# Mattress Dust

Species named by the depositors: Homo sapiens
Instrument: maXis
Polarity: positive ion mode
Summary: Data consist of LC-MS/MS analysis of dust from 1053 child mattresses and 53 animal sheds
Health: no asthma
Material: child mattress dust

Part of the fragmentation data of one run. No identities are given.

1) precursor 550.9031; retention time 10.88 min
115.109 17
117.090 28
173.153 100
174.154 21
231.191 31
331.213 20
369.267 21
371.234 26
389.259 34
427.296 22
429.280 18
445.310 24
487.319 32
545.371 23

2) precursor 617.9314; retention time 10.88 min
133.086 100
144.076 34
166.091 60
177.112 99
188.101 42
221.140 28
333.191 32
375.198 24
377.214 32
419.219 26
421.235 19
455.328 22
613.340 22
615.448 31

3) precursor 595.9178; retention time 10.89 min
102.066 21
117.093 23
124.080 30
133.086 97
144.077 89
166.089 34
177.112 100
188.105 24
210.117 36
221.136 33
243.120 15
333.188 57
377.217 34
421.236 39
463.260 22
485.342 19
525.281 16
569.309 17

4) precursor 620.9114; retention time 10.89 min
133.087 6
166.092 7
177.112 8
333.188 4
377.216 5
620.911 100

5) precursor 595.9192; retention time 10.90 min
102.068 23
124.080 13
133.085 100
134.087 25
144.077 57
146.097 17
166.089 52
177.112 71
178.119 13
188.100 35
199.091 17
210.114 26
221.135 17
305.157 13
331.176 12
333.189 31
334.191 18
377.218 30
421.241 20
422.248 13
469.338 14
471.325 21

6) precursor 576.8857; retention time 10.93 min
133.086 6
134.091 4
144.075 13
166.088 11
177.113 6
188.103 3
221.136 4
289.158 4
333.196 3
377.210 4
576.884 100

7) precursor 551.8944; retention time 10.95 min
115.110 19
117.093 15
124.082 18
133.086 100
144.076 49
166.089 38
173.153 43
177.113 58
188.103 19
221.135 19
333.189 41
377.212 35
413.275 16
421.236 15
525.285 20

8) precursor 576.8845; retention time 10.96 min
133.084 11
177.112 10
221.139 7
377.207 6
421.237 9
576.886 100

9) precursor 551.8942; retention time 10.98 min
102.069 25
133.086 100
144.077 83
155.102 23
166.088 41
173.151 24
177.111 47
188.104 26
210.117 19
221.141 24
289.161 18
333.187 23
377.211 29
421.250 27
485.349 21
525.290 38
543.393 19

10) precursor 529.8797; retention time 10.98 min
102.067 20
131.073 21
133.086 79
144.076 93
166.088 27
175.096 18
177.114 100
188.104 23
210.113 29
289.160 22
375.207 34
377.215 33
421.248 18
481.263 35
525.279 63
526.283 18
527.389 22

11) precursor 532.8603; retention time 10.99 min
133.086 9
144.076 8
177.112 9
178.125 5
221.142 5
333.186 5
377.215 6
525.282 6
532.859 100

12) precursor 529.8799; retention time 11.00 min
133.084 100
144.076 89
166.091 66
177.112 86
178.115 32
188.104 44
221.139 54
289.151 30
333.187 68
377.214 58
391.199 40
421.239 68
481.255 40
525.288 94
526.291 50

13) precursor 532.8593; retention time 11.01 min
133.086 8
144.075 11
166.088 7
177.111 12
178.117 8
188.101 7
333.190 6
377.216 7
378.218 6
481.253 6
525.288 9
532.859 100

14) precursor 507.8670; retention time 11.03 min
133.085 100
144.077 56
166.087 33
177.112 67
221.143 29
333.180 27
377.215 35
378.223 25
465.273 27
481.263 50

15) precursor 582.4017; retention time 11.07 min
173.155 7
582.401 100

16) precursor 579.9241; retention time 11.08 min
115.109 27
173.153 100
231.194 22
369.256 22
427.305 18
429.276 19
563.375 23

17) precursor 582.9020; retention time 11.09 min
117.093 5
173.154 5
371.233 5
563.382 3
582.903 100

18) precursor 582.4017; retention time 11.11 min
115.110 2
173.154 5
231.195 1
370.265 1
371.239 1
389.257 1
429.276 1
430.282 1
582.402 100

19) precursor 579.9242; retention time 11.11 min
115.112 47
117.093 29
173.152 100
174.155 19
175.132 16
214.155 21
231.196 45
232.200 19
233.174 16
255.156 12
331.212 12
369.262 14
371.235 14
372.237 13
387.268 14
427.302 12
429.280 24
447.295 21
485.342 20
544.395 13
563.371 20

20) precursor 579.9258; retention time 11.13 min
115.112 22
117.091 25
173.155 100
175.132 24
185.136 12
231.197 14
311.217 16
313.200 16
331.216 11
369.258 16
371.239 24
387.276 16
390.251 12
429.280 14
445.318 10
447.295 13
485.344 12
487.321 19
543.371 11
545.361 12

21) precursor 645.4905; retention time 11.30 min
645.491 100

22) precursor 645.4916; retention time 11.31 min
645.491 100

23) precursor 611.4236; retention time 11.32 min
115.110 3
173.157 4
231.193 3
445.313 3
611.424 100

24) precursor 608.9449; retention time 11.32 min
115.113 35
117.091 40
173.153 100
231.195 46
311.214 43
369.257 49
429.280 52

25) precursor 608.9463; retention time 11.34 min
115.074 14
115.111 30
117.091 19
173.154 100
174.158 11
175.133 17
185.133 12
231.196 26
276.157 10
311.224 23
369.268 17
429.279 14
487.334 18
546.377 10

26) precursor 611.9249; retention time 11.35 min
173.153 4
174.156 1
185.139 1
231.195 2
311.219 2
369.262 1
371.243 1
372.246 1
427.302 1
429.279 2
564.388 1
611.925 100

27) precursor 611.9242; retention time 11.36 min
115.113 1
173.155 3
174.153 2
185.131 1
231.195 2
232.199 1
289.236 1
311.217 1
369.262 1
372.243 1
387.277 1
429.284 2
445.311 1
486.342 1
543.390 1
564.366 1
611.924 100

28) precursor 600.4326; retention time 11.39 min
115.112 30
117.091 41
157.125 12
173.154 100
174.158 21
175.132 15
185.132 11
231.195 29
233.171 16
311.219 18
313.200 12
369.260 17
371.240 25
387.269 17
427.297 11
429.280 22
445.315 22
447.301 9
485.342 16
487.324 18
488.332 9
503.359 11

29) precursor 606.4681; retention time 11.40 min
115.111 26
117.092 19
157.119 5
173.154 100
174.157 9
175.134 15
214.158 6
231.194 23
233.172 6
289.243 7
311.223 12
369.259 12
371.238 7
427.304 9
429.279 18
445.319 9
448.295 5
485.333 9
503.348 5
545.371 5
561.393 6
601.428 5

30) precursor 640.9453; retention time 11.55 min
173.154 14
640.942 100

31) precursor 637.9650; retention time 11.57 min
115.113 38
117.093 20
173.153 100
175.129 36
185.132 32
371.240 37
429.274 32

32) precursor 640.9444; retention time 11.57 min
173.154 6
174.160 2
185.131 4
231.191 3
371.236 2
640.945 100

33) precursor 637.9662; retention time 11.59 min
115.111 26
117.091 17
173.153 100
174.156 14
175.133 19
185.133 10
214.155 20
231.195 17
233.175 11
311.218 14
369.263 15
371.237 13
387.278 10
427.297 10
429.284 17
445.308 9
447.289 11
485.348 11
487.331 18
515.386 8
544.395 8
563.367 11

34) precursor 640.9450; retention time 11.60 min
115.112 3
117.089 1
173.152 8
174.155 1
233.176 1
289.238 2
311.221 2
313.196 1
369.261 2
371.236 1
387.262 1
388.274 1
429.284 2
430.285 1
445.324 1
485.346 1
486.352 1
487.321 1
545.358 1
640.945 100

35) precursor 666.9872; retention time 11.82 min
115.112 26
117.093 24
173.153 100
175.131 11
185.135 21
231.193 18
233.174 16
255.161 11
369.260 19
371.239 21
445.312 18

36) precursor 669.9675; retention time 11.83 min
117.091 2
173.153 6
174.153 3
214.156 3
231.198 3
371.238 3
427.303 2
445.309 2
661.489 3
669.968 100

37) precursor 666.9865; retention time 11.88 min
115.112 39
117.090 22
173.154 100
174.156 29
175.132 17
185.133 18
214.155 12
231.194 49
233.172 12
289.236 16
311.215 22
369.263 15
370.261 10
371.240 15
387.267 22
388.279 9
427.297 11
429.281 21
445.313 10
543.388 10
619.447 10
621.415 13

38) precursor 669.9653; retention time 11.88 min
115.111 1
117.092 1
173.152 6
174.156 1
185.132 1
231.194 2
273.166 1
289.237 1
311.218 1
347.278 1
369.262 1
371.237 1
387.261 1
427.302 1
429.288 1
445.315 1
601.407 1
621.408 1
668.328 1
669.965 100

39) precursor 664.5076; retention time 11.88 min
115.111 8
117.090 28
173.153 100
175.132 12
185.135 13
231.195 21
233.174 16
243.175 6
289.238 11
291.218 5
311.221 14
369.255 11
370.267 6
371.237 13
387.271 7
429.278 17
487.324 5
505.328 7
543.383 9
601.432 6
619.429 7
621.427 6

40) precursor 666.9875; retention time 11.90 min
115.111 26
117.091 9
173.153 100
174.155 8
175.131 8
185.134 12
214.152 12
231.194 21
233.174 19
243.177 9
311.217 14
371.237 11
387.271 8
427.301 8
429.284 12
430.289 6
445.312 10
485.345 7
505.339 8
545.375 6
619.452 6

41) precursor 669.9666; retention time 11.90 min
115.112 1
173.153 5
174.156 1
185.131 1
231.195 2
289.239 1
311.220 1
371.240 1
429.274 1
485.349 1
669.966 100

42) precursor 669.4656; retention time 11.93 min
115.113 2
117.091 1
173.153 4
174.158 1
185.134 1
214.157 1
231.195 1
255.157 1
289.235 1
369.262 1
371.236 1
427.301 1
429.281 1
487.322 1
505.341 1
601.423 1
621.421 1
669.465 100

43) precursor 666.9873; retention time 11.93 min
115.112 26
117.090 19
173.153 100
174.157 12
175.133 8
185.133 14
214.153 11
231.195 20
233.174 12
243.177 6
289.232 9
311.218 11
369.261 12
371.241 19
387.271 10
389.252 10
427.303 8
429.280 14
445.310 7
485.341 7
487.321 7
545.370 8

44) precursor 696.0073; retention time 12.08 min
115.113 44
116.118 15
117.089 19
173.153 100
174.156 18
175.131 19
369.263 13
371.239 18
485.349 13
545.363 13

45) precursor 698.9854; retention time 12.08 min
173.154 8
174.153 3
185.134 4
231.194 3
698.987 100

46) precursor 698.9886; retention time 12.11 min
115.112 4
117.093 1
173.154 7
214.159 1
231.193 3
311.220 1
369.259 2
371.244 3
387.271 2
485.329 2
621.432 2
698.988 100

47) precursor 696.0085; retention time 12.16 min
115.111 50
117.091 22
157.122 8
173.153 100
174.158 15
175.133 9
176.141 7
185.135 11
214.155 11
231.193 19
233.175 6
289.239 8
311.219 20
369.256 9
371.244 11
427.298 11
429.281 15
430.301 9
445.309 10
485.345 7
505.345 8
601.418 11

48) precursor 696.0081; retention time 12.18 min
115.111 45
116.113 8
117.091 25
173.153 100
174.157 16
175.135 11
185.133 23
214.156 19
231.193 39
233.176 17
289.235 15
311.219 9
369.255 18
371.238 16
387.269 9
427.299 8
429.280 15
445.309 9
487.318 8
543.390 7
563.374 8
659.470 16

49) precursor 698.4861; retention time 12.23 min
115.113 4
117.095 2
173.154 6
174.155 2
185.133 2
214.156 3
231.195 5
369.262 3
371.241 2
698.486 100

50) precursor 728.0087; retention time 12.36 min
173.152 12
231.194 6
371.240 4
728.008 100

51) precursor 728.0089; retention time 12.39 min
115.113 2
173.152 8
174.158 3
185.136 3
214.154 2
231.192 4
291.211 2
728.008 100

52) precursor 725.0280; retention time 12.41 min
115.075 9
115.112 27
117.090 27
173.153 100
174.158 21
185.133 26
214.153 20
231.195 11
232.200 8
233.173 26
243.171 9
289.234 9
369.262 26
387.268 11
427.300 11
429.279 17
445.301 12
485.337 10
487.327 11
503.362 9
601.435 9
619.438 9

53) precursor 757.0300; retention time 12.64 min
115.112 15
173.154 20
757.026 100

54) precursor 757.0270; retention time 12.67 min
115.112 5
173.156 11
429.289 4
543.394 4
757.028 100

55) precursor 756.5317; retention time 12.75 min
173.154 8
231.198 8
429.285 6
756.527 100
